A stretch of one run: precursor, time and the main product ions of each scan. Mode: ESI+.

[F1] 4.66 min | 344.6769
 ProductMz      Abund
   337.141          9
   336.157         27
   335.151         45
   331.184          8
   330.200         12
   328.226         11
   317.156         14
   312.142          8
   268.068         15
   251.128         13
   251.060         14
   241.245         12
   241.221         12
   240.073         64
   232.096          8
   230.104         14
   229.142         12
   222.042         11
   197.114          8
   195.064          7
   186.105         15
   185.038          9
   183.153          8
   183.115         12
   117.071         13
   116.071        100
   115.988          9
   115.070         12

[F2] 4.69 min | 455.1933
 ProductMz      Abund
   453.230         17
   439.263         20
   412.116         15
   396.947         15
   327.147         14
   308.131         26
   304.224         15
   292.090         22
   281.149         21
   280.136         45
   276.340         16
   263.094         13
   263.072         14
   246.120         17
   245.186         21
   245.078        100
   233.076         43
   226.112         18
   213.061         13
   211.140         19
   207.115         15
   185.065         16
   171.157         21
   166.080         13
   164.913         17
   116.078         17
   104.052         15
   101.056         18

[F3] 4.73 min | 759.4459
 ProductMz      Abund
   591.118         23
   588.300         22
   479.695         29
   474.277         31
   474.262         32
   473.279        100
   473.124         21
   465.858         24
   444.171         30
   430.177         24
   405.272         20
   403.157         21
   376.217         33
   350.802         21
   342.186         27
   295.163         27
   263.139         19
   259.180         24
   255.089         29
   245.138         20
   245.111         33
   244.126         19
   230.111         19
   227.097         21
   199.105         44
   198.085         25
   195.117         20
   151.115         24

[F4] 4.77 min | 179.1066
 ProductMz      Abund
   179.106        100
   177.023          5
   172.939          4
   168.140          5
   150.027          7
   149.022          5
   143.167          6
   136.054          7

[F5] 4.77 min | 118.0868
 ProductMz      Abund
   118.086        100
    91.056         16

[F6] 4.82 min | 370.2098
 ProductMz      Abund
   323.039          4
   302.130          5
   301.129         29
   274.146          9
   273.129         16
   273.096          5
   270.014          4
   231.154          5
   231.119          7
   230.161         14
   229.155        100
   211.141         12
   206.052          6
   183.152         14
   132.100          7

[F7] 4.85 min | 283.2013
 ProductMz      Abund
   283.201        100
   281.175         10
   264.959          8
   260.143          6
   256.211         16
   255.211         23
   239.059         14
   215.200         11
   181.101         12
   180.145         14
   155.133         17
   142.120         26
   124.111         17
   107.024         21
    95.089         13

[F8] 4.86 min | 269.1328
 ProductMz      Abund
   269.131        100
   251.155          5
   251.080          5
   249.148          4
   212.154          3
   211.803          5
   211.115          6
   211.086          2
   192.111          6
   176.924          2
   157.082          4
   116.999          2

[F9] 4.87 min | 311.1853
 ProductMz      Abund
   309.190         28
   309.124          6
   295.179          7
   294.179          8
   293.172         38
   269.907         10
   265.179          9
   257.992          5
   256.126          9
   256.105          8
   255.123         77
   253.173         10
   238.131         11
   237.109        100
   237.080         21
   237.045         12
   209.114         93
   191.098         18
   182.124         19
   181.016         11
   153.059          8
   139.076         16

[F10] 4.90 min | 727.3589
 ProductMz      Abund
   727.358         47
   724.370         15
   613.289         15
   612.283         45
   609.316         10
   499.215         11
   499.190         10
   413.187         11
   408.168         10
   403.154         11
   402.156         52
   395.151          9
   375.163         16
   374.159        100
   344.189         11
   327.194         26
   326.208         97
   307.080         15
   307.045         11
   289.077         16
   279.089         10
   275.121         13
   261.065         23
   251.073         11
   227.124         12
   212.146         18
   211.143         34
   183.129         11

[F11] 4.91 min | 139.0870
 ProductMz      Abund
   139.087        100
    96.065         17

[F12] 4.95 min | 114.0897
 ProductMz      Abund
   114.092        100
    86.817         17

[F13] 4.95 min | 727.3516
 ProductMz      Abund
   614.297         15
   613.337         13
   612.298         60
   610.327         13
   460.691         12
   449.131         12
   403.155         12
   402.160         26
   400.159         12
   375.165         37
   374.160         83
   364.164         14
   344.180         20
   326.206        100
   313.161         14
   289.075         22
   279.093         12
   279.070         17
   261.068         16
   261.006         15
   245.129         13
   240.097         12
   235.084         18
   215.133         11
   211.146         65
   184.148         17
   183.149         66
   166.085         15

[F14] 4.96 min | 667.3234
 ProductMz      Abund
   360.195          8
   293.106         11
   292.108        100
   265.126          5
   264.113         42
   185.077          4

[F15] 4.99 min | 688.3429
 ProductMz      Abund
   686.400         14
   674.298         10
   673.332         10
   624.971         11
   574.294         15
   573.283         22
   515.099          9
   405.064          8
   363.138         42
   354.970         10
   336.156          9
   335.151         69
   333.069          8
   330.219          9
   327.200         25
   326.204        100
   323.166         10
   307.142         13
   268.071         28
   266.034         10
   250.063         19
   231.120          8
   212.141          8
   211.144         35
   207.108         10
   183.154         25
   120.080         10
   117.093          8

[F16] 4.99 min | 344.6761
 ProductMz      Abund
   343.162         19
   343.023         23
   342.173         21
   335.160         41
   327.100         27
   324.232         21
   311.186         21
   297.165          8
   268.073         22
   264.101         18
   240.241         22
   234.010         24
   229.166         16
   229.147         20
   223.151          5
   214.114         17
   213.081         25
   183.144         12
   174.993         15
   116.073        100
   110.061         35
   105.037         33
    86.100         30

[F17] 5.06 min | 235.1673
 ProductMz      Abund
   235.164        100
   231.951          5
   205.062          9

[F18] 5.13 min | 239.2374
 ProductMz      Abund
   211.123         72
   192.100         80
   105.041         79
    95.091        100

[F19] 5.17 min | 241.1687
 ProductMz      Abund
   241.170        100
   223.099          3
   197.134          3
   197.007          4
   189.165          2
   181.161          4
   153.100          2
   135.085          3
   129.089          4
   113.075          2
    95.084          6

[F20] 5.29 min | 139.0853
 ProductMz      Abund
   139.085        100
   121.079         16

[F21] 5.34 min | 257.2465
 ProductMz      Abund
   253.132         46
   241.169         18
   222.203         57
   197.126        100
   149.934         27
   113.062         79

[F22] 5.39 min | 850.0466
 ProductMz      Abund
   832.201         20
   809.015         37
   807.990        100
   807.845         20
   774.156         17
   706.552         32
   675.948         18
   593.251         19
   539.173         19
   524.185         21
   471.977         18
   455.286         19
   438.126         16
   394.958         19
   379.685         17
   375.166         16
   365.229         16
   340.932         16
   291.062         26
   266.161         29
   265.044         20
   236.964         22
   235.110         18
   229.086         18
   223.103         15
   213.148         19
   211.111         22
   198.118         15

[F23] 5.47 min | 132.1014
 ProductMz      Abund
   132.099        100
   122.968          8
   121.959          7
   103.949          7
    86.094         12

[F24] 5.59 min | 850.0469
 ProductMz      Abund
   850.046         53
   808.012        100
   543.973         11
   524.302         15
   513.122         10
   504.208         14
   493.239         11
   469.964         11
   463.236         20
   434.190         19
   432.926         11
   425.085         11
   422.247         13
   415.217         12
   414.199         11
   369.943         17
   340.101         15
   325.203         12
   320.894         13
   314.076         15
   312.844         12
   301.176         14
   299.930         20
   296.116         12
   289.092         12
   236.971         26
   233.080         15
   224.099         13

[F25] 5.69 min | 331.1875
 ProductMz      Abund
   328.955         20
   301.004         38
   292.188         37
   289.096         52
   276.157         58
   276.089        100
   273.185         41
   244.150         33
   219.210         42
   218.955         41
   217.121         27
   179.093         34
   172.957         37
   120.963         37

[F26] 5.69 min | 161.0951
 ProductMz      Abund
   161.096        100
   160.370          5

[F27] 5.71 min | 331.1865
 ProductMz      Abund
   331.188        100
   324.044          9
   312.100          8
   292.899          5
   277.155          9
   255.248          5
   251.205          7

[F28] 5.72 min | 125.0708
 ProductMz      Abund
   125.069        100
   109.907          7

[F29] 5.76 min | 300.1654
 ProductMz      Abund
   296.322          4
   283.281         31
   282.279        100
   280.269         10
   276.266         12
   259.106         10
   258.254         12
   257.245          9
   225.152          7
   183.113          6
   181.090         18
   176.832         14
   164.923          9

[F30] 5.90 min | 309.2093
 ProductMz      Abund
   309.206        100
   307.257          6
   307.186          9
   279.215          9
   278.177          8
   278.124          9
   277.188         24
   263.243          5
   263.199          9
   254.157         20
   221.114         56
   219.097         12
   199.136         13
   193.120         25
   165.060         14
   115.039         56

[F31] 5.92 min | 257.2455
 ProductMz      Abund
   257.242         71
   240.240         24
   239.232         10
   230.243         33
   197.126        100
   164.938         21
   157.081         24
   154.120         17
   141.075         21
   139.116         28

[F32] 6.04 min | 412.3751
 ProductMz      Abund
   412.372        100
   409.842          4
   395.312          7
   388.721          4
   377.298          8
   358.896          8
   356.919         10
   354.746          3
   353.309          6
   332.213          7
   331.191         11
   313.298         10
   312.283         37
   310.972          9
   272.252         10
   272.228          9
   255.227         28
   201.101          7
   136.003          9
   119.082         11

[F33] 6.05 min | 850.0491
 ProductMz      Abund
   846.420         10
   825.328         11
   809.012         18
   807.989        100
   720.419         12
   675.959         13
   615.267         10
   592.011         12
   562.222         14
   523.188         12
   515.971         13
   489.216          9
   437.261         10
   408.222         13
   399.904         10
   379.256         20
   376.206         10
   365.938          9
   344.926          9
   327.176         18
   308.180         11
   293.059         15
   273.084         10
   253.135         21
   249.123          9
   223.113         14
   185.092         17
   174.045         11

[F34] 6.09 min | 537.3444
 ProductMz      Abund
   537.340        100
   535.411          5
   535.376          6
   521.318          4
   518.367          6
   478.000          6
   477.266          7
   476.107          8
   475.858          4
   451.171         10
   435.897         10
   425.208          8
   425.150          4
   393.233          4
   339.221          7
   331.187          5
   328.063          6
   313.218          5
   303.903          5
   303.134          4
   288.143          4
   269.155          9
   245.072          9
   243.078         10
   199.086          7
   196.857          5
   187.941          8
   120.082          8

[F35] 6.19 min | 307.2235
 ProductMz      Abund
   307.224        100
   288.199          8
   279.067         13
   278.219         14
   253.146         11
   206.875          4
   163.077         15

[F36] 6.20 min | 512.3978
 ProductMz      Abund
   472.289          8
   470.986          9
   402.296          5
   349.152         11
   329.180         15
   314.295         11
   312.288        100
   312.087         12
   285.992         22
   272.260          8
   255.225         35
   245.123         16
   204.908         10
   165.079          9

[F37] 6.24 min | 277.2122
 ProductMz      Abund
   277.212        100
   275.278          4
   254.048          5
   235.045          9
   219.113          6
   205.104         10
   193.101          9

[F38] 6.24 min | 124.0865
 ProductMz      Abund
   124.087        100
   124.067         13
   123.962         27
   123.088         10

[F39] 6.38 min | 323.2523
 ProductMz      Abund
   321.245        100
   321.128         55
   317.102         70
   280.122         80
   263.946         51
   248.219         57
   242.899         67
   201.051         93
   163.111         49

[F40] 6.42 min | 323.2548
 ProductMz      Abund
   323.252        100
   305.181          4
   283.256          8
   263.113          6
   253.130          3

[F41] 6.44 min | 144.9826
 ProductMz      Abund
   144.981         92
   122.903          4
   122.047         12
   121.964        100
   121.932         14
   103.955         14

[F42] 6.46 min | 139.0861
 ProductMz      Abund
   139.084        100
   121.077         14
   116.969          5

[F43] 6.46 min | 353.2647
 ProductMz      Abund
   353.267        100
   351.244         21
   335.248         10
   332.269          5
   329.325          4
   317.290          7
   316.190          7
   313.285          6
   293.212          9
   282.055          6
   281.125          6
   276.779          9
   221.074          8
   191.034          7
    77.042          9

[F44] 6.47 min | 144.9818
 ProductMz      Abund
   144.981         91
   131.961         15
   121.968        100
   121.924         18
   103.952         12

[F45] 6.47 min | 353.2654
 ProductMz      Abund
   353.268        100
   351.264          4
   349.303          8
   336.318          4
   331.296         20
   329.322          8
   325.109          3
   309.076          7
   307.072          4
   305.119          5
   297.143          5
   295.112          3
   281.266          5
   277.047          5
   255.155          6
   237.152          4
   222.025          6
   195.010          4
   181.076          7
   157.108          6
    75.024          7

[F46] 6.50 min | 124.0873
 ProductMz      Abund
   124.086        100
   124.041         13
   123.953          9

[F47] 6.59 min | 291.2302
 ProductMz      Abund
   291.232        100
   250.213          8
   249.178         14
   233.117         12
   175.031         11
   116.071         14

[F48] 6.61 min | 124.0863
 ProductMz      Abund
   124.087        100
    98.267          5

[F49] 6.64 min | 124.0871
 ProductMz      Abund
   124.088        100
   108.962          7
   105.949          6

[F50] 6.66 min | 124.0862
 ProductMz      Abund
   124.154          8
   124.088        100
   124.040         15
   123.989          2
   123.963         44
   123.085         12

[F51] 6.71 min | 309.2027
 ProductMz      Abund
   309.201        100
   307.213          5
   280.234          5
   250.891         14
   249.192         15
   194.079         12
   191.078         11
   163.119          6
   119.863          5
   108.088         18
    96.047         20

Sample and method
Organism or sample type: Staphylococcus epidermidis
Instrument: maXis
Medium: Tryptic Soy Broth
Setting: healthy human skin isolate
Material: bacterial culture supernatant extract
Extract: methanol
Data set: Staphylococcus healthy skin isolates
